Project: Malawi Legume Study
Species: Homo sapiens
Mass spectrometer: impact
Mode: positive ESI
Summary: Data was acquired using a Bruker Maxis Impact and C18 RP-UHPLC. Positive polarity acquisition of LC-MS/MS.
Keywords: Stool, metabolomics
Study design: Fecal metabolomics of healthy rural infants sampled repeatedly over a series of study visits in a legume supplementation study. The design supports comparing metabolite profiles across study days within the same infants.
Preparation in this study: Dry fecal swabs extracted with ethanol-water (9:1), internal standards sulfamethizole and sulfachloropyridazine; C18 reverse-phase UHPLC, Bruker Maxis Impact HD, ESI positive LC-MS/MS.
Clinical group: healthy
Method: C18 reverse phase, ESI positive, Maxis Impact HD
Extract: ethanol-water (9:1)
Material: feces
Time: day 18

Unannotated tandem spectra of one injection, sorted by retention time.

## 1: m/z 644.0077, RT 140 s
366.143 102
367.355 106
388.210 109
389.373 92
470.404 92
560.220 109
602.039 106
640.992 280
641.520 99
644.010 999

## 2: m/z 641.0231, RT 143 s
208.992 400
223.057 440
259.179 426
335.754 373
407.302 386
471.000 400
544.026 519
555.125 373
585.777 493
602.029 999

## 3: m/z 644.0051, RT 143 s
234.084 78
328.074 63
470.116 74
503.569 65
512.264 65
525.075 78
580.822 74
602.036 101
641.006 127
644.013 999

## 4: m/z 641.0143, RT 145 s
223.046 644
282.893 755
295.174 644
462.828 733
521.994 999
523.377 733
550.893 843
594.566 777
602.004 733
641.014 666

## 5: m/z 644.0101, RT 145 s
154.056 72
273.943 68
326.210 68
458.549 74
542.602 76
582.010 66
602.013 116
640.997 106
641.533 102
644.008 999

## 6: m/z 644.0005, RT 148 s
178.094 77
352.006 72
367.932 79
372.456 84
405.983 92
445.729 92
490.096 100
534.970 97
541.215 82
644.006 999

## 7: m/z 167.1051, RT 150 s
84.961 435
102.970 74
116.965 56
125.987 61
141.959 64
142.971 74
143.998 413
151.012 74
162.007 122
167.107 999

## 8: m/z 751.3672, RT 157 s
126.053 112
138.055 423
168.066 579
181.097 116
186.076 284
204.088 661
366.139 999
545.290 215
546.289 124
590.316 131

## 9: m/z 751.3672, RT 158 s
138.056 605
144.067 165
168.065 389
171.114 310
186.077 405
204.086 988
366.138 999
367.141 289
545.298 416
751.364 194

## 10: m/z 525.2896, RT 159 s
105.035 55
190.051 106
253.114 68
277.121 69
315.950 59
323.392 59
419.439 73
460.824 59
475.570 61
525.289 999

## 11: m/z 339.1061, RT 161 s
86.099 55
176.895 64
215.062 43
218.030 44
254.102 61
256.179 50
280.058 43
291.292 52
337.030 130
337.108 999

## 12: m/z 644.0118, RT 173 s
203.085 107
262.950 104
300.923 104
509.041 124
512.530 104
602.033 201
621.017 114
641.007 221
641.699 117
644.018 999

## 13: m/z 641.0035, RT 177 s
337.051 948
357.722 717
396.137 717
408.707 922
417.083 999
602.022 999
604.369 922
611.040 871
622.031 871
623.212 743

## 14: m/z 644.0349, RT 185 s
274.039 631
334.090 578
417.452 666
448.169 666
544.367 631
570.534 473
577.761 543
602.032 841
641.021 999
641.372 684

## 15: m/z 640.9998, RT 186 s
102.970 634
207.125 658
274.992 853
377.089 658
418.457 999
514.989 853
529.370 731
530.461 804
543.488 707
617.900 731

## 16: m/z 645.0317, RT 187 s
149.049 343
325.121 312
335.143 322
404.460 333
404.961 312
418.779 416
443.430 322
530.846 322
622.028 458
645.026 999

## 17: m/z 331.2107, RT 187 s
149.061 125
157.088 114
191.023 89
232.028 86
246.038 99
251.948 94
307.252 94
307.989 99
329.191 224
331.208 999

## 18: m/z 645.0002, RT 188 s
147.043 507
259.018 420
276.978 507
311.010 478
467.683 550
485.926 449
559.560 579
607.409 434
622.027 564
645.007 999

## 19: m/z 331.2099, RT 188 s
116.069 44
149.059 122
225.122 50
272.083 41
284.855 50
303.135 40
307.088 43
326.005 41
329.198 164
331.209 999

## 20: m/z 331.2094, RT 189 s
131.107 49
149.062 176
185.041 53
223.135 50
243.045 54
260.143 50
293.997 47
311.131 68
329.200 72
331.208 999

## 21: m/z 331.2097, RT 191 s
136.071 44
149.061 161
184.108 37
234.031 61
255.102 35
292.073 55
303.187 53
329.156 48
329.193 139
331.211 999

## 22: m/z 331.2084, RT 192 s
149.058 178
189.009 68
200.068 66
204.210 88
215.099 68
255.107 150
269.969 70
301.118 114
329.204 101
331.209 999

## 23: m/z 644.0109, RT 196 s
384.436 107
407.443 79
431.063 74
507.274 76
550.452 72
602.030 85
613.450 74
622.033 76
641.379 74
644.014 999

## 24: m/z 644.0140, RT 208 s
220.084 84
307.105 84
323.229 102
364.278 84
463.456 112
509.949 74
544.385 72
561.479 72
641.000 146
644.011 999

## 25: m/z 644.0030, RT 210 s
168.058 74
179.037 72
205.016 89
286.978 83
420.356 72
423.155 74
449.842 118
563.620 76
588.053 76
644.012 999

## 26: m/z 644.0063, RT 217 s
201.016 894
384.900 737
388.000 737
403.427 763
436.049 868
451.356 947
465.535 815
484.486 999
514.728 737
622.029 815

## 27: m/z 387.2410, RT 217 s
86.096 110
140.072 131
187.057 110
194.983 183
211.159 138
303.185 103
353.255 162
370.025 114
384.959 121
387.237 999

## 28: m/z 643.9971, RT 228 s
222.887 891
252.962 972
283.239 999
306.892 999
384.980 864
423.925 945
539.888 864
539.999 837
572.338 972
622.071 999

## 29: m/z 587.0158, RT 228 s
133.087 260
164.074 68
186.109 80
188.104 104
243.150 70
343.165 999
344.173 217
396.942 75
464.227 73
467.221 73

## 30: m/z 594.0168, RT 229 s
89.059 285
133.088 327
177.109 379
221.139 170
239.148 173
343.169 999
344.168 566
356.288 145
433.080 145
591.319 539

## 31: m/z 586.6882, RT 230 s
89.060 176
133.085 86
146.094 95
195.093 60
337.109 65
339.672 65
343.163 999
344.124 86
464.217 69
465.216 74

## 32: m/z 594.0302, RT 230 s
89.061 386
133.085 500
164.068 156
177.116 146
199.125 174
221.139 159
343.166 999
345.174 166
591.319 527
592.334 257

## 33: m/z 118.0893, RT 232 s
102.562 36
115.504 28
118.086 999

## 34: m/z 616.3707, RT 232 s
243.942 765
245.936 999
247.937 730
269.935 800
287.951 970
393.971 888
455.987 473
475.992 526
540.003 573
558.017 637

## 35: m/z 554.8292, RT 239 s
89.059 920
102.070 218
124.080 210
133.086 999
164.116 155
168.106 158
175.088 155
177.114 585
178.116 204
221.140 305

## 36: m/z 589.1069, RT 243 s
89.060 999
102.068 260
124.081 240
133.086 516
146.094 248
177.112 452
199.126 172
221.138 183
343.168 349
587.290 154

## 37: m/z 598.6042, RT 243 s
80.055 235
89.059 420
124.082 355
133.086 934
146.095 191
177.114 999
188.106 248
221.140 268
243.146 183
595.092 177

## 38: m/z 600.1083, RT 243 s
80.054 201
89.059 999
102.068 178
124.081 225
133.086 632
146.093 251
155.100 189
168.108 182
177.113 684
221.139 438

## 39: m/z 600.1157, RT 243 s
80.054 144
89.060 759
124.079 338
133.087 999
146.095 254
155.099 368
168.105 200
177.111 761
199.125 372
221.140 487

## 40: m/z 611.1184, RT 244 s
89.060 702
102.067 292
124.081 392
133.085 999
146.094 216
155.100 174
177.114 289
199.127 339
221.142 350
243.151 197

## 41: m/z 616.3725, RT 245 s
133.085 999
166.092 366
199.124 321
221.141 259
243.939 325
245.935 529
247.932 280
393.970 350
475.996 353
540.006 384

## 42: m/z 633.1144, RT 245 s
80.055 205
89.059 680
113.058 162
124.078 156
133.086 999
137.065 215
177.109 395
188.102 169
257.036 144
604.693 135

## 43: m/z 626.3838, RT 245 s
89.060 98
133.085 217
146.095 66
177.111 89
245.940 73
274.931 57
476.994 63
541.004 72
623.032 999
624.034 262

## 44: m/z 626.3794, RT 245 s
102.067 57
133.084 92
155.096 54
243.940 57
245.940 71
246.919 61
248.920 57
622.028 132
623.030 999
624.035 269

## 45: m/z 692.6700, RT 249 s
87.039 203
89.060 927
124.081 333
133.086 999
137.064 264
168.110 261
178.115 206
210.118 233
233.791 179
572.571 185

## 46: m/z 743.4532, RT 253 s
80.056 244
89.060 749
124.081 390
133.085 999
146.094 242
177.112 689
190.121 210
221.140 348
265.164 210
277.098 172

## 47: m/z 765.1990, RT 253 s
80.056 168
89.060 714
124.082 191
133.087 999
155.101 201
177.112 548
199.126 184
221.137 198
265.164 291
765.190 199

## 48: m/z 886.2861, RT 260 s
87.048 221
89.059 999
102.068 144
117.091 177
124.081 196
133.086 576
166.089 171
177.113 590
221.139 409
884.776 144

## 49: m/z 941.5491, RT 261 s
87.042 257
89.058 999
117.088 260
133.085 964
161.113 296
175.096 225
177.109 636
212.132 289
309.191 225
939.822 231

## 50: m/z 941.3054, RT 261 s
80.053 211
89.059 999
124.078 531
133.084 768
175.096 191
177.109 791
178.116 198
190.116 204
212.136 369
265.159 201

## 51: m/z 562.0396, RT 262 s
80.054 276
89.058 854
102.066 447
124.078 588
133.084 999
146.091 270
155.097 209
168.104 167
177.109 625
221.134 204

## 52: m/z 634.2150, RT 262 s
80.053 205
87.042 178
89.058 701
102.066 308
124.079 406
133.083 999
146.092 275
155.096 218
177.109 651
221.135 251

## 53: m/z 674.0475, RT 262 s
89.058 999
124.079 341
133.084 909
144.073 205
146.091 180
166.088 256
177.109 597
188.100 332
221.132 346
232.124 180

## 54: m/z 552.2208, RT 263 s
80.053 298
87.044 233
89.058 782
102.067 272
124.079 477
133.084 999
146.093 265
155.098 232
177.110 645
529.206 245

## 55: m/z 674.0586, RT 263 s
80.054 274
87.042 295
89.058 915
102.067 408
124.079 390
133.084 999
146.092 307
168.105 254
177.109 839
221.137 283

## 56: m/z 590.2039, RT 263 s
80.053 213
89.058 919
102.067 403
124.079 466
133.084 999
146.092 319
155.097 207
177.110 633
188.101 210
221.133 264

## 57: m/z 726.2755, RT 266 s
80.055 185
89.060 677
124.079 190
133.086 999
146.095 242
155.099 161
177.113 720
190.120 159
221.140 192
232.134 188

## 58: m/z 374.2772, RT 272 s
159.118 63
199.146 79
213.166 79
227.179 72
239.178 99
245.154 107
254.203 65
355.263 999
356.265 359
374.276 103

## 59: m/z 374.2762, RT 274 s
145.101 71
159.115 96
227.145 65
227.181 92
239.181 78
245.152 130
254.203 139
337.253 96
355.264 999
356.264 323

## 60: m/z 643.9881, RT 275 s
87.046 378
102.068 999
104.068 336
133.085 680
177.119 504
199.127 655
210.116 336
233.070 395
352.671 403
592.512 361

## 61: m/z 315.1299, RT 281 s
130.064 77
149.059 999
156.072 80
200.107 77
207.017 74
227.066 83
247.956 86
255.140 115
267.195 103
270.933 100

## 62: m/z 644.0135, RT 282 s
80.056 205
89.062 147
102.067 145
133.085 334
177.113 134
188.105 200
221.133 168
371.228 110
437.231 129
644.007 999

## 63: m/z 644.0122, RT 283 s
89.060 223
133.085 113
210.098 86
257.032 78
339.018 73
565.467 95
603.062 78
618.042 86
623.623 93
644.007 999

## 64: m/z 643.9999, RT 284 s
89.060 450
124.081 999
146.090 674
177.110 899
178.123 599
221.139 487
285.167 450
514.974 450
586.668 599
634.082 487

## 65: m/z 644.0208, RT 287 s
133.087 999
146.092 844
221.098 551
222.144 620
243.133 948
306.043 655
407.326 655
417.270 569
434.499 569
452.234 569

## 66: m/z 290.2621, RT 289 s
79.055 771
90.978 685
158.932 714
203.989 999
216.895 799
234.118 743
240.931 771
242.260 685
264.076 828
288.257 971

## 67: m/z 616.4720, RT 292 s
245.937 611
247.933 888
248.920 617
311.947 777
329.958 721
373.968 617
393.970 574
413.978 647
477.991 999
540.006 703

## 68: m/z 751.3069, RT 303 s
80.057 71
141.078 107
255.136 78
325.854 107
371.060 76
437.196 999
438.186 151
556.016 76
574.236 76
601.196 80

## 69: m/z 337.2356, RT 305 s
237.866 314
240.116 325
248.939 292
258.921 303
292.898 438
296.119 337
307.014 281
309.056 348
331.209 281
337.238 999

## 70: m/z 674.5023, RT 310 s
190.117 469
316.992 326
359.128 367
401.143 367
474.153 336
539.446 326
594.694 326
639.058 347
672.024 347
674.497 999

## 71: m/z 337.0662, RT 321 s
87.080 295
179.059 228
243.954 257
247.121 362
289.925 247
294.012 257
315.101 266
315.164 314
319.222 257
335.226 999

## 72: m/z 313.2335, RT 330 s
105.034 74
125.092 77
149.059 389
174.110 89
183.933 102
192.004 102
250.184 92
297.305 111
305.965 80
313.236 999

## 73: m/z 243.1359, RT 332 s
95.086 49
100.865 83
104.029 57
109.099 63
132.972 65
144.104 45
197.107 51
219.047 59
234.127 45
243.135 999

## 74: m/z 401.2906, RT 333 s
113.961 576
151.983 999
245.986 557
275.149 941
280.037 615
346.992 519
359.180 500
368.254 615
369.021 519
399.291 730

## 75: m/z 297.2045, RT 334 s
223.111 66
239.094 102
247.129 77
252.269 97
264.289 148
273.004 84
274.889 73
282.275 391
293.162 159
297.204 999

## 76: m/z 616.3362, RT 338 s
245.938 999
246.919 357
247.932 525
269.938 321
289.944 413
313.272 417
331.958 321
393.974 333
540.009 365
616.345 698

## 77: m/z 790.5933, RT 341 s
168.045 681
183.152 245
184.075 999
239.137 291
254.989 263
412.000 291
575.173 254
581.904 254
619.211 254
773.555 336

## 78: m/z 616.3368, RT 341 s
87.048 457
245.942 531
246.919 674
250.910 434
290.933 519
313.280 999
331.957 440
393.965 697
540.007 953
558.020 531

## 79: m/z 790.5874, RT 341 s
184.077 599
332.167 341
381.130 458
394.866 329
528.494 341
546.282 376
610.357 329
773.574 364
787.109 411
790.581 999

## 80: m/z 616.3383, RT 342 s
206.101 605
245.934 999
247.930 517
287.945 582
313.274 770
393.974 540
476.001 723
477.988 535
540.007 529
558.023 470

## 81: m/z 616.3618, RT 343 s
245.934 999
246.919 403
269.940 420
274.931 508
287.949 767
331.951 579
393.974 546
413.978 513
475.990 536
616.354 640

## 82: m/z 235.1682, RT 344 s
121.089 787
123.036 999
128.987 999
134.072 666
136.930 999
160.003 757
178.010 697
179.108 727
200.098 848
213.922 787

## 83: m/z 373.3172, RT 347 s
85.028 999
95.053 200
160.931 162
174.064 238
289.025 173
306.050 227
313.262 167
349.001 221
371.290 270
373.319 378

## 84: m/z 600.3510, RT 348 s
152.070 214
188.094 534
341.306 999
342.305 242
516.307 683
517.309 254
564.340 266
565.315 161
583.331 430
600.351 560

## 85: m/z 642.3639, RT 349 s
125.084 493
332.678 452
339.289 684
344.969 465
397.069 506
465.234 506
595.808 588
606.339 465
625.355 493
642.356 999

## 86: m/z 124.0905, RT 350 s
81.939 66
84.964 92
106.024 84
113.960 84
115.963 58
119.015 55
124.087 999

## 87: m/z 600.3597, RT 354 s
188.097 706
341.303 999
342.313 230
516.307 821
517.312 181
546.317 273
564.330 293
583.317 166
583.343 161
584.349 161

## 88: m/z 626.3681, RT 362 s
122.064 54
246.923 70
287.953 64
341.303 56
476.989 63
622.032 60
622.963 54
623.034 999
623.324 127
624.038 385

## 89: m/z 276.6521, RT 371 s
85.101 306
118.000 613
150.046 333
180.950 466
181.039 426
184.074 999
188.969 320
221.098 413
241.075 306
271.035 413

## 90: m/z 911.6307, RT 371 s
168.032 56
175.135 63
179.119 67
490.778 60
496.336 93
505.768 58
518.322 69
663.161 58
907.990 67
911.626 999

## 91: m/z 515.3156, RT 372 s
86.099 102
104.106 348
146.983 118
180.959 97
198.970 86
313.274 152
459.249 999
460.256 112
496.355 75
515.316 637

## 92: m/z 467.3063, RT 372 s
138.091 79
142.031 87
186.992 79
259.992 102
281.108 82
283.964 90
298.859 90
331.212 108
438.285 114
467.311 999

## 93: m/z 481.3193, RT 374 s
88.042 74
216.060 69
247.059 77
313.275 82
339.292 999
340.303 112
379.215 82
421.212 97
462.307 235
481.315 203

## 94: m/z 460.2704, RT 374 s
176.992 839
188.113 232
210.956 304
397.089 240
400.245 264
403.047 232
417.241 999
419.248 240
426.326 312
438.069 272

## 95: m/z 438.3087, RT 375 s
155.009 230
198.054 82
266.286 999
267.289 320
268.290 66
284.296 477
364.262 126
395.254 139
397.266 72
420.287 194

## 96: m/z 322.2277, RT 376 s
112.029 747
121.035 227
131.002 129
149.014 242
167.023 96
217.127 651
223.048 208
285.173 168
303.183 399
322.227 999

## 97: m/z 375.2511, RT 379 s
149.054 54
159.008 56
162.059 47
177.955 62
225.228 103
240.107 84
257.036 73
285.263 69
334.161 49
375.255 999

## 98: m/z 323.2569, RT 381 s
81.071 91
111.120 87
128.095 78
185.153 78
198.112 118
209.033 85
283.263 314
285.169 85
321.201 94
323.255 999

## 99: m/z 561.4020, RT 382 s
121.060 84
216.068 82
358.180 93
360.985 96
373.720 87
388.189 93
487.259 90
516.611 84
550.698 84
561.396 999

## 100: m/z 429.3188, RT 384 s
99.993 62
144.104 60
264.943 56
314.905 60
399.240 66
426.364 75
427.196 66
427.296 83
427.360 226
429.320 999

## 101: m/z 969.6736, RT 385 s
286.992 55
352.144 49
516.282 52
524.690 70
541.843 65
915.621 52
938.419 49
965.734 81
966.737 49
969.676 999

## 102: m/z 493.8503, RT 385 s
86.097 42
100.074 50
104.107 272
117.099 35
124.999 101
184.073 999
313.276 60
323.337 35
353.297 81
478.325 75

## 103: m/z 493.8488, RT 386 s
104.107 205
125.001 51
155.009 51
184.072 999
248.897 43
261.913 43
313.278 56
324.859 44
457.518 44
478.320 110

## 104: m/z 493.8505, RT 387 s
86.095 48
99.991 56
104.108 158
125.002 166
148.043 74
184.073 999
313.273 71
394.164 47
447.303 45
478.329 111

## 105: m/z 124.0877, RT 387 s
94.068 91
124.087 999

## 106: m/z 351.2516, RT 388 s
93.069 89
114.916 69
136.996 72
234.070 75
265.272 72
295.966 67
333.294 69
335.897 100
349.187 86
351.256 999

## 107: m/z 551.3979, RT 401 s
109.100 101
149.010 99
184.074 276
337.206 158
371.224 89
374.259 999
374.764 250
375.258 129
548.377 411
549.371 154

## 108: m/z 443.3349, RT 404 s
173.991 21
206.931 19
308.910 27
335.151 20
352.714 19
377.268 33
400.489 29
441.313 22
441.379 36
443.337 999

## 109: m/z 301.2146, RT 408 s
83.079 64
86.098 77
121.103 54
135.122 56
240.916 54
254.283 56
263.237 74
264.241 59
264.269 74
301.213 999

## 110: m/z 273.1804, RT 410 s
177.098 53
229.224 51
230.222 59
231.224 54
248.237 62
249.218 43
255.254 50
257.258 64
271.322 92
273.180 999

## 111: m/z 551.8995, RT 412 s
117.094 999
121.100 394
147.084 408
184.078 670
323.216 447
325.144 434
395.251 421
440.271 381
449.214 434
544.390 605

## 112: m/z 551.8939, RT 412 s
117.092 911
175.133 558
179.016 617
184.078 617
215.146 999
287.070 602
296.205 485
323.187 500
419.304 500
466.869 485

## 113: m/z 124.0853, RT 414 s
84.961 35
114.036 44
124.087 999

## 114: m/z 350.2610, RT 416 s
112.028 198
121.033 133
131.003 158
167.023 188
223.052 225
231.142 641
313.204 130
313.274 130
331.215 261
350.262 999

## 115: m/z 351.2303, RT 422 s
81.072 109
85.101 181
127.147 91
184.072 118
197.048 91
255.098 100
313.204 109
314.279 124
331.213 160
351.229 999

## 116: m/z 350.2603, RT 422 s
95.080 57
112.029 90
149.012 60
223.050 55
231.142 88
239.237 151
313.273 85
331.220 168
332.221 64
350.261 999

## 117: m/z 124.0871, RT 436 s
123.043 51
123.091 226
124.087 999
124.136 49

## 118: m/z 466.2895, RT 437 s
292.292 101
294.319 999
295.321 413
300.177 72
312.299 74
312.326 227
313.257 89
423.285 76
448.313 76
464.306 161
